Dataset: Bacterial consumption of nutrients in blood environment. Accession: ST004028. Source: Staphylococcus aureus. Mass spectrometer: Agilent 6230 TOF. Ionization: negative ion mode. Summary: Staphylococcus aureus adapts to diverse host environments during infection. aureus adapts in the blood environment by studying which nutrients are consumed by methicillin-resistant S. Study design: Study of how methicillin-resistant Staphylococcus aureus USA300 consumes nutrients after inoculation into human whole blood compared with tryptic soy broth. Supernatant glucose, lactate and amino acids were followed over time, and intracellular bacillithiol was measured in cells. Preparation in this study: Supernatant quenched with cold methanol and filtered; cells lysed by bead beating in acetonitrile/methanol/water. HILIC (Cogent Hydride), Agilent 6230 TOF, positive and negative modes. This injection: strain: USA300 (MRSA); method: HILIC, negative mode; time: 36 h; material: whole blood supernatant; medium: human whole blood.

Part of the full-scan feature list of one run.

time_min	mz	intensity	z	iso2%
3.78	224.948	1.3e4	-	-
3.78	146.030	1.3e4	-	-
3.78	369.120	6.2e3	-	-
3.80	242.936	7.3e3	-	-
3.80	305.919	6.4e3	-	-
3.81	278.901	3.0e4	-	-
3.81	296.893	2.6e4	-	-
3.81	92.927	1.5e4	-	-
3.81	173.030	9.2e3	-	-
3.81	355.912	8.9e3	-	-
3.81	162.965	8.6e3	-	-
3.81	320.085	6.7e3	-	-
3.85	372.895	3.0e4	-	-
3.85	320.915	1.6e4	-	-
3.86	238.926	2.6e4	-	-
3.86	164.956	2.0e4	-	-
3.86	277.905	1.6e4	-	-
3.86	174.950	1.2e4	-	-
3.86	243.937	8.3e3	-	-
3.86	358.877	7.2e3	-	-
3.86	316.899	6.7e3	-	-
3.88	293.907	3.3e4	-	-
3.88	452.277	1.1e4	-	-
3.88	476.278	6.6e3	-	-
3.90	260.912	1.2e4	-	-
3.90	318.917	1.2e4	-	-
3.90	573.494	8.9e3	-	-
3.90	232.942	8.5e3	-	-
3.90	300.915	6.4e3	-	-
3.91	220.949	1.6e4	-	-
3.91	302.923	1.1e4	-	-
3.91	317.030	8.6e3	-	-
3.91	390.873	8.0e3	-	-
3.91	296.976	7.7e3	-	-
3.91	400.905	7.7e3	-	-
3.91	381.897	7.4e3	-	-
3.91	298.897	7.2e3	-	-
3.93	223.950	3.2e4	-	-
3.93	198.928	2.7e4	-	-
3.93	336.910	2.4e4	-	-
